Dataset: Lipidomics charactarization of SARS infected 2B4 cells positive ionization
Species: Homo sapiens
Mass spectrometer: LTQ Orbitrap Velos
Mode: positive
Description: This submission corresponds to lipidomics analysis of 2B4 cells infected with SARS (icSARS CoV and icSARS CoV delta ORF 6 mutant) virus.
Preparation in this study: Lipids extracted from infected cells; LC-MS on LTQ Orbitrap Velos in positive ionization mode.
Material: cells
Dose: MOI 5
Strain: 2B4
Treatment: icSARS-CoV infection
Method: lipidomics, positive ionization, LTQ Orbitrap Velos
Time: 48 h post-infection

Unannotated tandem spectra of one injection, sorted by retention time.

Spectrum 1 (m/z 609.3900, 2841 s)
281.0235;2.1 355.0537;38.3 371.0792;2.1 496.3211;4.7
497.3143;9.7 552.4193;23.6 553.3759;100.0 554.3694;2.1

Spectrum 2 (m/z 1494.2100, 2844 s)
720.7356;11.1 746.6857;60.5 747.6779;100.0 748.6824;63.1
760.6428;11.7 761.7091;17.8 762.6633;10.8 774.6751;10.2
930.8253;7.8 1435.1700;9.4

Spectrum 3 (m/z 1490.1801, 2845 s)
718.6510;7.0 720.6930;8.2 744.6113;66.1 746.6563;100.0
758.6519;10.4 760.7480;12.2 770.7195;6.6 772.7502;13.4
927.7236;8.1 1431.2764;5.6

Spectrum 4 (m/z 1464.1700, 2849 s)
718.6062;60.7 720.6348;48.7 732.6310;9.8 734.6962;6.4
744.6488;34.0 745.6886;5.9 746.6663;100.0 760.7475;14.2
901.7728;6.7 1405.2108;6.6

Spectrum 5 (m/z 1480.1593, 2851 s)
720.6432;100.0 734.6216;41.8 746.6528;38.8 747.6850;8.8
748.7055;6.1 760.6694;76.7 761.6409;6.8 774.7498;14.6
943.8151;7.8 1421.1849;8.3

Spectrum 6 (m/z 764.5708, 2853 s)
184.0489;31.0 185.0659;8.1 378.2903;100.0 387.2916;55.8
392.3542;15.1 404.3773;10.3 579.5936;6.8 623.5591;62.0
663.5809;19.0 746.6741;16.0

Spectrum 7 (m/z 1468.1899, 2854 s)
720.6277;60.6 721.6548;95.2 722.6525;50.8 735.7520;14.8
746.6755;57.4 747.6873;100.0 748.6861;62.5 761.6974;17.7
762.7172;10.9 1409.2191;12.1

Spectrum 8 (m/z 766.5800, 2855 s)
184.0528;31.6 526.4384;3.4 611.5882;2.3 625.5795;100.0
707.5670;29.2 723.5521;4.9

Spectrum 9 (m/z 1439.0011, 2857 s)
718.6266;52.7 719.6559;50.6 720.6653;100.0 721.6728;94.1
732.7327;9.9 734.6637;9.5 735.6791;7.3 901.8328;7.5
902.7284;7.2 1380.1608;7.2

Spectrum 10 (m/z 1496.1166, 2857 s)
180.9023;5.8 184.0730;100.0 185.0765;18.1 186.0774;11.7
495.2372;11.7 553.5150;6.0 878.2935;6.0 1103.4286;6.5
1283.9364;6.5 1446.7698;5.7

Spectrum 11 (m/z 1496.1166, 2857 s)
721.7096;31.9 746.7006;19.6 747.6912;87.8 748.7034;100.0
749.6299;72.1 750.6416;34.5 761.6516;20.6 762.8350;20.5
774.8898;17.4 775.7544;20.9

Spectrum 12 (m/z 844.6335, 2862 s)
182.1277;100.0 184.0640;7.3 308.1633;5.5 505.2465;4.6
659.6245;66.3 703.7064;3.5 784.6263;20.7 785.6100;42.3
786.6379;6.6 826.7240;11.1

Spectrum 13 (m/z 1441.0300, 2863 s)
720.6260;99.4 721.6500;100.0 722.6041;5.3 734.7122;14.2
735.6681;14.8 806.8762;2.3 903.7271;7.8 904.7443;11.5
1382.2664;4.6

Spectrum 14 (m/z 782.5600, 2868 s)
184.0141;86.6 309.2242;2.6 599.5569;17.4 627.5901;60.9
640.7994;2.2 641.6133;49.4 722.7355;3.4 723.5549;100.0

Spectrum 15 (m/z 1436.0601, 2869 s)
690.6210;10.1 692.6135;5.5 716.7280;21.1 718.5671;100.0
720.7764;12.5 732.6533;23.8 744.6539;8.2 746.6805;38.0
760.7807;8.0 901.8218;9.0

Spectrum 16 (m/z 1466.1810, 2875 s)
719.7755;4.1 720.6495;100.0 734.6705;13.5 745.6937;3.2
746.6710;95.5 747.6627;5.1 760.6865;17.1 903.7057;7.7
929.7466;7.3 1407.3134;7.8

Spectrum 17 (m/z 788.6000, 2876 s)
184.0268;100.0 184.9959;19.4 186.0291;4.2 603.5743;12.7

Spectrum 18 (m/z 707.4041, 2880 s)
184.0441;100.0 185.0284;11.7 322.0125;21.0 333.3354;18.8
351.3503;68.0 566.5966;4.0 583.5623;2.3 690.3305;43.0

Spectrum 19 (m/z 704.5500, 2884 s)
184.0730;100.0 185.0768;6.4 266.2839;2.3 267.2863;3.1
339.2890;14.1 340.2922;25.7 341.2949;16.3 365.2645;4.0
366.2664;2.4

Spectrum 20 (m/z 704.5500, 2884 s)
184.0474;14.1 339.3123;14.7 340.3089;28.7 341.3103;17.8
364.2931;64.3 365.2798;100.0 366.2934;58.8 391.2982;5.0
563.6012;5.5 686.6141;31.3

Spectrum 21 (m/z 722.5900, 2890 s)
184.0731;100.0 185.0768;27.0 186.0776;10.9

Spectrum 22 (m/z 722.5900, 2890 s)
184.0518;100.0 185.0462;30.3 186.0352;11.5 364.2895;2.4
663.5006;10.8

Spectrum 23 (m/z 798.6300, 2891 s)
184.0363;100.0 185.0178;17.8 186.0183;3.7 657.5886;3.6
755.5509;17.8

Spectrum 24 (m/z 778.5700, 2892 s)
364.2557;27.5 386.3066;32.9 387.2951;29.4 389.3336;25.9
390.2982;63.8 392.3114;85.1 393.3057;89.0 394.3077;43.5
637.5905;100.0 760.6414;42.4

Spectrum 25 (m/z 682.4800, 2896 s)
264.2767;84.0 441.4274;20.7 442.2778;28.6 502.5362;97.9
520.5733;29.5 562.6542;100.0 584.6310;72.7 664.6892;39.7
665.6296;57.1 673.6004;20.3

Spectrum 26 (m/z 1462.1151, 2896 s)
683.6896;9.3 716.7511;41.4 718.6346;100.0 720.7950;22.3
742.7104;23.0 744.6560;92.5 746.7744;55.1 758.7285;23.7
772.6041;10.1 927.7654;21.3

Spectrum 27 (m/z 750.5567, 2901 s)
184.0385;42.7 185.0251;18.8 361.2635;18.1 364.2597;100.0
387.3196;50.9 390.2903;61.7 392.2790;47.0 609.5586;14.3
707.5322;33.8 732.6051;33.0

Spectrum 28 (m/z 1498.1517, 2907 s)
718.7322;41.6 723.8160;37.9 732.6391;38.9 735.8801;59.3
736.6252;47.5 749.6055;50.6 750.7218;45.0 762.8628;100.0
766.6510;68.1 1498.1406;89.8

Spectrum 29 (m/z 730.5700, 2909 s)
184.0269;14.6 339.2851;13.9 340.2872;23.0 341.2990;15.0
390.2966;60.9 391.2845;100.0 392.2692;62.5 392.8929;2.5
589.6061;25.2 712.6195;26.9

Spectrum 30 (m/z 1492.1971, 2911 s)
720.6006;10.0 732.5822;5.4 745.7786;4.0 746.6418;100.0
747.6347;5.6 748.6471;2.9 760.6326;20.9 772.6496;12.0
929.7228;8.6 1433.1801;5.4

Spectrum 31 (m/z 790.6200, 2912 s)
184.0240;100.0 185.0228;19.9 186.0050;5.9 406.3079;3.2
605.6097;12.3 649.5809;11.8 731.6313;2.1 747.5217;3.6

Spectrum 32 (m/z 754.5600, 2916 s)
361.2825;16.0 362.2888;28.4 363.2823;18.2 365.2766;5.0
392.3222;65.1 393.3051;100.0 394.3094;58.1 613.5953;50.6
695.5186;4.6 736.6084;31.8

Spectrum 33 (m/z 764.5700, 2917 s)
124.9993;3.9 184.0731;100.0 185.0767;25.7 186.0775;21.4
187.0807;3.9

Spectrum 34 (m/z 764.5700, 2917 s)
184.0352;63.1 184.9953;20.1 186.0127;15.2 359.2688;9.6
378.2714;100.0 387.3038;39.2 406.3253;42.2 579.6906;9.3
623.5577;60.3 746.6255;25.9

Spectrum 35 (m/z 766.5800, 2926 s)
184.0360;40.7 378.3006;36.9 389.3268;17.0 390.2858;9.0
406.3167;7.3 526.3776;4.5 611.6017;20.6 625.5743;100.0
707.5620;16.0 748.6453;8.7

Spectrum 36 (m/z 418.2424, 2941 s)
102.0454;3.1 102.0493;3.4 111.0436;6.6 159.8925;3.1
201.1123;23.1 222.8518;3.2 255.1560;3.4 320.3306;100.0
335.2112;3.1 370.3216;3.4

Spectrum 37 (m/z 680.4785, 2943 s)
184.0369;19.1 500.7116;10.6 538.6892;11.4 539.6282;65.8
568.3442;10.2 623.6570;37.8 624.5085;100.0 644.8503;13.4
662.5103;78.5 663.5067;31.8

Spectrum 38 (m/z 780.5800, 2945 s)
91.0541;5.0 95.0854;5.0 184.0730;100.0 294.3147;7.9
295.3182;8.4 387.2888;12.6 388.2915;26.3 389.2948;16.5
392.2917;5.5 393.2932;7.6

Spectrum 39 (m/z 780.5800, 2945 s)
387.3214;23.7 388.3139;44.0 389.3113;29.2 392.3307;69.2
393.3037;100.0 394.3026;49.5 419.3314;6.4 639.6222;26.6
761.6588;7.7 762.6522;31.5

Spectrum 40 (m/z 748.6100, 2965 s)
184.0258;100.0 185.0269;23.7 186.0349;8.8 364.2737;23.7
385.2766;10.3 730.5399;4.8

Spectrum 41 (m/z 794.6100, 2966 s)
183.9992;100.0 184.9947;2.8 526.3362;5.3 639.5963;2.3
652.8996;3.3 653.5969;81.1 734.6106;2.2 735.5636;26.0

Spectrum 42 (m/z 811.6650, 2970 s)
184.0475;89.0 185.0191;2.7 627.5862;16.7 628.6125;16.5
751.6024;100.0 752.6000;92.7 753.5899;2.7 793.7307;18.3

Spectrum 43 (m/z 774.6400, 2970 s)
184.0444;100.0 185.0015;18.6 186.0453;3.5 390.2805;2.7
414.3105;2.9 633.5886;7.3 651.5883;3.2 731.5774;42.1

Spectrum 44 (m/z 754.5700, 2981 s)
361.2712;6.0 362.2858;10.4 363.2889;6.1 392.2990;23.7
393.3073;36.4 394.3085;20.2 418.3265;3.7 613.5826;100.0
614.3317;3.7 736.6348;12.6

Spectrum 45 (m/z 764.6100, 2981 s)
184.0172;100.0 184.9989;26.6 186.0065;9.9 378.2455;3.8
623.5590;13.0 746.5590;2.2

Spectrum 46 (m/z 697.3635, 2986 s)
305.3089;17.6 323.3286;100.0 340.0205;23.7 641.3480;3.5
679.0639;2.9 680.3284;78.9

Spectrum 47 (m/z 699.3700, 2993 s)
305.3083;10.5 323.3250;60.9 324.3491;25.4 325.3296;37.2
340.0777;7.8 341.0749;5.0 341.9799;15.5 643.5819;3.9
680.5447;2.3 682.2921;100.0

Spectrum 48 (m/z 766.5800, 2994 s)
184.0455;43.7 184.9895;6.3 361.3055;5.2 378.3024;100.0
389.3421;45.1 406.3732;22.7 611.6282;6.3 625.5842;87.5
707.5817;10.2 748.6482;18.0

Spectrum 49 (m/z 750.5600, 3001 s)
184.0278;6.9 359.2846;10.5 361.2645;18.1 364.2722;100.0
387.3184;46.3 390.2842;62.3 392.3036;38.5 609.5990;18.6
707.5542;31.9 732.5981;30.1

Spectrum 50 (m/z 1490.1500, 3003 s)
718.6697;16.5 720.6912;14.1 730.6462;9.7 732.7128;35.3
744.6774;69.7 745.7298;13.5 746.6587;100.0 758.7209;45.9
760.6960;18.2 772.7365;33.2

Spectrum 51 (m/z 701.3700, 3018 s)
184.0227;11.3 307.3000;8.3 323.3319;21.9 324.3271;34.4
325.3195;55.6 342.0184;16.0 364.2439;19.1 365.2440;16.1
645.5013;17.0 684.2437;100.0

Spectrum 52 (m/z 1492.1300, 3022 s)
720.7159;17.5 732.6805;65.5 734.6763;8.5 746.6667;100.0
747.8804;13.4 758.7680;11.7 760.6885;75.0 772.8066;15.4
774.6379;10.9 788.8036;12.0

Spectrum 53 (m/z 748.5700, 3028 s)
184.0593;27.6 185.0460;6.5 186.0661;2.1 364.2790;8.8
385.2778;3.2 605.6398;8.5 606.6452;12.7 607.6360;100.0

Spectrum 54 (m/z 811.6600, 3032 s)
184.0086;100.0 184.9354;6.5 626.5577;3.0 627.5687;5.0
628.5834;6.2 656.6138;5.0 751.5673;24.5 752.5809;33.2
793.7142;18.0

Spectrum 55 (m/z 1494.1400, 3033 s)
706.6905;19.4 732.6552;22.1 734.6511;100.0 746.6768;16.3
747.7758;17.7 748.7653;29.6 760.7361;72.7 761.7758;16.0
762.6498;28.4 788.6981;36.4

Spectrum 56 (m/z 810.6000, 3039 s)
184.0462;100.0 185.0300;5.2 625.5801;8.1 627.6110;17.1
655.6420;10.1 669.6488;6.3 750.6137;9.7 751.6086;95.3

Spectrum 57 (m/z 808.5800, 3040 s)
183.9945;100.0 184.8931;3.8 526.3439;2.3 625.5322;6.8
628.6498;4.0 639.6886;4.4 667.6009;13.0 748.6028;5.4
749.5599;35.4 790.6118;8.1

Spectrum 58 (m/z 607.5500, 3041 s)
247.2206;2.7 248.2110;2.6 265.2355;12.7 266.2304;12.7
267.2249;7.4 268.2288;4.8 322.2642;2.5 495.2959;6.5
532.5688;3.1 551.3712;100.0

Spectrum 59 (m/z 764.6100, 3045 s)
184.0244;100.0 185.0294;27.2 186.0271;12.7 378.2525;9.0
387.3013;5.5 579.5934;2.7 584.7012;2.2 623.5535;20.3
746.5870;2.9

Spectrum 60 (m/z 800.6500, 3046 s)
184.0428;100.0 185.0177;18.1 186.0251;4.0 659.6241;3.5
757.5715;12.6

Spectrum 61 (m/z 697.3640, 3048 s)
305.3068;21.3 323.3160;100.0 339.9938;22.0 680.2899;80.7

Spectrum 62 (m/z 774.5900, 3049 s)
184.0321;100.0 184.9817;10.5 385.3321;3.0 390.2648;10.2
605.5791;4.2 631.6160;2.3 632.6489;3.7 633.6229;33.9
731.6580;8.5 756.7013;2.2

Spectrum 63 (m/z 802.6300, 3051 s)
184.0090;100.0 184.9931;4.2 186.0140;2.9 418.2943;10.4
603.6531;5.9 617.6085;5.2 661.5863;5.4 758.5961;2.6
759.5851;12.2 784.7104;3.9

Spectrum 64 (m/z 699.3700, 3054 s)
280.3514;4.2 305.3524;13.3 323.2912;58.7 324.3971;27.6
325.2975;37.1 340.0636;5.3 340.9935;4.8 341.9537;11.0
681.4918;11.8 682.3481;100.0

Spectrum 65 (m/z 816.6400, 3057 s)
184.0343;100.0 185.0150;20.4 185.9886;5.8 432.3889;2.7
605.6288;2.0 631.6207;36.2 675.6185;2.6 757.5527;11.8
773.4787;2.6 798.7425;3.7

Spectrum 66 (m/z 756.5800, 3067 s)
95.0854;3.9 146.9817;5.3 184.0730;100.0 295.3184;3.8
363.2891;17.4 364.2917;31.4 365.2951;19.7 392.2934;4.1
393.2954;6.4 394.2988;3.6

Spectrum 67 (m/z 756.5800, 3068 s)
184.0269;11.2 363.3002;19.4 364.2876;38.4 365.2709;29.4
392.3090;66.7 393.3157;100.0 394.2901;57.7 615.5904;30.5
697.5250;18.2 738.6541;30.8

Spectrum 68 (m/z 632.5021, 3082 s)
265.2446;26.8 293.2509;26.5 447.2183;37.5 502.7064;21.4
503.3345;100.0 559.4471;39.6 577.4131;24.5 613.7374;21.8
614.7767;49.3 615.5210;54.1

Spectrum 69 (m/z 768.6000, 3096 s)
184.0446;26.1 406.3288;2.8 407.3380;3.1 627.5690;100.0
628.3436;3.8 709.5659;10.4 725.5642;5.9

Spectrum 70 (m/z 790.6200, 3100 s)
184.0396;39.7 185.0138;9.3 186.0357;2.9 605.5947;100.0
649.5818;10.5

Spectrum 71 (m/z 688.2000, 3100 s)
343.0185;18.3 345.0194;7.3 357.0826;20.8 358.0704;9.1
359.1008;9.9 429.1357;15.0 430.1057;25.0 431.1100;100.0
432.1179;59.2 433.1079;95.0

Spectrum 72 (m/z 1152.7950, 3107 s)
648.7652;24.7 666.6910;100.0 667.4528;8.0 828.8350;11.7
990.9019;25.5 1134.7616;4.2

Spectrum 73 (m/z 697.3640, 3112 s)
305.2885;16.1 323.3004;100.0 340.0230;23.2 641.5289;15.1
678.5574;2.6 680.2914;72.8

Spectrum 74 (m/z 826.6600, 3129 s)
184.0147;100.0 184.9984;20.3 186.0065;4.9 627.5849;53.1
664.6658;3.6 685.6862;5.2 766.6340;4.3 767.5460;8.3
783.6604;2.8 808.7432;2.7

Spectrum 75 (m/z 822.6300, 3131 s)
184.0242;94.7 184.9297;4.4 549.5992;3.2 551.5772;2.7
554.3808;5.0 637.6326;2.3 681.6430;100.0 762.6733;4.7
763.6497;12.7 804.4502;3.0

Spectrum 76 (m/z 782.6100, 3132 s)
184.0260;28.4 389.3278;24.3 390.3204;43.3 391.3306;27.1
392.3079;73.1 393.2937;100.0 394.2747;47.0 641.6267;20.5
723.5453;52.4 764.6586;26.0

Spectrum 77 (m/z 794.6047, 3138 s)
184.0036;69.3 406.3331;2.8 526.3691;3.0 611.5892;2.8
614.6323;9.7 632.6385;3.9 639.5980;8.3 653.6027;50.0
735.5606;100.0 736.2809;3.0

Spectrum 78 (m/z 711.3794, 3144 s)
319.2812;19.1 337.3333;100.0 339.9940;23.1 564.5629;2.1
655.5373;9.8 694.2862;62.6

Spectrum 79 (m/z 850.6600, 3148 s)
184.0050;100.0 184.9844;12.7 185.9902;2.1 551.5244;3.7
577.5518;4.8 651.5610;4.1 709.7491;12.6 791.5999;2.2

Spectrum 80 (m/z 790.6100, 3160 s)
184.0199;35.4 185.0182;9.6 186.0309;2.8 605.5899;100.0
606.2053;3.2 649.5803;10.7

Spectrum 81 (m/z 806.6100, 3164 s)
184.0153;16.1 386.2707;14.2 392.2799;100.0 415.3124;52.6
420.3229;31.1 421.3253;47.2 422.3319;24.5 446.3448;40.7
665.6137;15.3 788.6492;33.0

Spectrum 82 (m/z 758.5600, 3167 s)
184.0416;100.0 390.2784;9.6 391.2815;12.9 392.2675;7.0
418.3085;4.4 419.3468;8.3 420.3533;5.5 596.6224;6.4
617.6202;11.3 740.6496;5.0

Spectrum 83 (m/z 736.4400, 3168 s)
184.0002;100.0 184.9864;19.6 321.9700;17.1 361.3592;8.5
362.3542;24.7 379.3853;27.5 380.3633;72.4 611.5604;5.7
718.5700;7.4 719.4244;36.2

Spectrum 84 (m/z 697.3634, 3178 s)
305.2825;16.9 311.3114;4.5 323.2785;100.0 339.9979;21.7
573.5875;3.3 585.5083;10.2 641.5082;94.9 642.1683;4.5
678.9084;5.3 680.2304;81.1

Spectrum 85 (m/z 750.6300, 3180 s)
184.0208;100.0 185.0240;28.1 186.0297;10.1 361.2623;4.1
364.2514;24.2 387.2769;11.9 390.2662;14.2 392.2848;7.9
609.5856;3.5 732.5635;9.3

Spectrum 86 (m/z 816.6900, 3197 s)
184.0172;100.0 185.0114;21.2 186.0223;10.5 631.6234;3.5
757.5815;4.1 797.7432;14.8 798.7427;12.4

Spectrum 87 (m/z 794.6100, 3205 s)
184.0029;100.0 378.2460;5.6 389.2975;3.7 406.2870;11.3
417.3298;3.8 526.3539;3.5 639.6123;3.2 653.5938;62.9
735.5927;33.7 776.5869;3.6

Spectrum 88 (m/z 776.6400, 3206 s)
184.0208;100.0 185.0107;23.8 186.0056;7.3 385.2777;3.3
392.2807;9.5 652.6559;13.3

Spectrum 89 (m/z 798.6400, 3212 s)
183.9743;100.0 184.9011;6.1 459.2346;2.5 613.5923;4.5
636.7075;5.4 657.5900;49.2 737.6926;3.4 738.5773;42.7
739.5687;37.4 755.5928;3.7

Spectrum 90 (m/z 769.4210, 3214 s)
184.0253;62.2 184.9475;5.2 392.3021;8.3 395.3981;66.5
627.5898;24.0 628.5854;79.2 709.5724;28.2 710.5735;14.3
725.5685;5.7 752.3713;100.0

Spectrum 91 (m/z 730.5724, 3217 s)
339.3010;23.3 364.2782;6.4 392.3272;100.0 712.6189;12.5

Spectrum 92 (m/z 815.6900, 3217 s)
184.0221;100.0 185.0232;21.1 186.0208;5.9 796.7305;13.0
797.7276;20.7

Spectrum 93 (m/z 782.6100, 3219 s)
146.9816;10.1 184.0731;100.0 252.2682;16.4 264.2682;88.7
282.2788;6.6 337.2731;4.8 362.2767;4.7 393.3355;5.8
599.5003;6.2 602.5859;7.4

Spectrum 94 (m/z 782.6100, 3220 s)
184.0663;13.1 420.3815;24.5 421.3661;38.4 422.3708;19.2
602.6477;100.0 604.6793;11.6 620.6656;44.5 641.6657;20.8
723.5701;29.1 764.6810;13.0

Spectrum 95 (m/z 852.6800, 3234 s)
184.0235;100.0 185.0097;17.1 579.5851;5.3 653.5849;5.6
711.6608;4.9 770.6370;6.4 792.6342;11.3 793.6952;9.9
834.5496;4.8 835.5516;13.4

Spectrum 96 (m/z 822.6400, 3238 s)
184.0302;100.0 185.0078;4.2 523.5774;2.9 549.5430;6.7
551.5348;6.0 637.6257;4.4 681.6329;66.7 762.7096;4.6
763.6383;39.0 779.6680;6.7

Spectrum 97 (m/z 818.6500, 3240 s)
184.0275;100.0 185.0243;16.7 186.0133;4.0 633.6595;14.4
677.5941;3.2 759.5873;8.4 801.4858;7.6

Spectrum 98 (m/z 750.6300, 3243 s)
184.0730;100.0 185.0767;25.7 186.0776;10.6

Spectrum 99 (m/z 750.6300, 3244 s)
183.9918;100.0 184.9894;28.4 185.9878;10.4 361.2475;5.0
364.2454;33.5 387.2453;14.6 390.2473;20.3 392.2527;10.2
626.6786;7.8 732.5569;10.7

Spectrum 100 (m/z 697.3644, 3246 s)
305.2841;21.6 311.3758;8.5 323.2975;99.7 339.9809;20.7
473.3432;5.5 573.5008;7.6 585.4715;5.3 641.4758;41.4
678.8605;9.8 680.1738;100.0
